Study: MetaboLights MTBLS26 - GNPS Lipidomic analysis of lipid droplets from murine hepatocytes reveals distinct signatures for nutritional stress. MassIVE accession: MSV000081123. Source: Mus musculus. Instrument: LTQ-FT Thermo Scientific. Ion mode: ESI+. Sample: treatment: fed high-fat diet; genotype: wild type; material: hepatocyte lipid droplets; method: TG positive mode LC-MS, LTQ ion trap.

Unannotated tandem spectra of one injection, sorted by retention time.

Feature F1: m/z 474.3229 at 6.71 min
361.138 -> 35
362.145 -> 142
417.160 -> 174
418.161 -> 1000

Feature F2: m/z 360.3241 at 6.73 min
173.051 -> 151
199.960 -> 135
254.192 -> 257
272.273 -> 68
274.993 -> 284
292.081 -> 314
292.970 -> 625
305.132 -> 327
314.091 -> 68
315.830 -> 285
323.818 -> 68
342.170 -> 1000
342.854 -> 172
344.133 -> 150

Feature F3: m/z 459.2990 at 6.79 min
116.951 -> 134
134.013 -> 149
158.006 -> 128
172.991 -> 92
174.051 -> 45
174.886 -> 1000
329.326 -> 34
391.079 -> 29
401.230 -> 391
403.141 -> 30
441.324 -> 21

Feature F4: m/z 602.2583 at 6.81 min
163.944 -> 72
311.678 -> 64
341.408 -> 74
393.364 -> 37
397.867 -> 58
419.727 -> 42
516.957 -> 87
539.818 -> 33
543.418 -> 82
544.501 -> 56
556.405 -> 71
559.327 -> 401
584.407 -> 1000
585.537 -> 280

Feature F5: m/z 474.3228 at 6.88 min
361.188 -> 58
362.067 -> 128
417.198 -> 205
418.135 -> 1000

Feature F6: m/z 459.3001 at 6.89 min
116.959 -> 150
133.957 -> 130
157.978 -> 143
172.988 -> 103
174.070 -> 26
174.932 -> 1000
329.235 -> 36
391.068 -> 33
401.120 -> 402
403.255 -> 35

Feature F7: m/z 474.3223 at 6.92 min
361.057 -> 39
362.112 -> 127
417.196 -> 154
418.163 -> 1000

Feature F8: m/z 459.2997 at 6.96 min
133.971 -> 153
157.893 -> 106
172.911 -> 39
174.003 -> 61
174.928 -> 1000
329.316 -> 37
391.130 -> 37
401.231 -> 371
403.241 -> 66

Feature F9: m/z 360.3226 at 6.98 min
199.091 -> 34
209.091 -> 31
244.815 -> 133
246.234 -> 96
257.949 -> 101
274.917 -> 172
275.909 -> 178
292.837 -> 173
305.129 -> 225
316.087 -> 136
324.228 -> 94
342.057 -> 1000
342.823 -> 192
344.318 -> 76

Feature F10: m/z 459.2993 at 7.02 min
116.875 -> 137
133.983 -> 137
157.896 -> 118
172.947 -> 60
173.973 -> 55
174.940 -> 1000
329.302 -> 38
391.132 -> 24
401.170 -> 405
403.163 -> 63

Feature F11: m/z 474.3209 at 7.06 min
361.159 -> 46
362.137 -> 143
417.144 -> 188
418.145 -> 1000

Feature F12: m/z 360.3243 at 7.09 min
152.000 -> 47
205.049 -> 72
253.000 -> 48
255.292 -> 212
270.220 -> 83
291.960 -> 98
305.189 -> 539
313.904 -> 154
314.818 -> 36
333.172 -> 194
336.684 -> 107
342.243 -> 1000
344.008 -> 168
345.364 -> 36
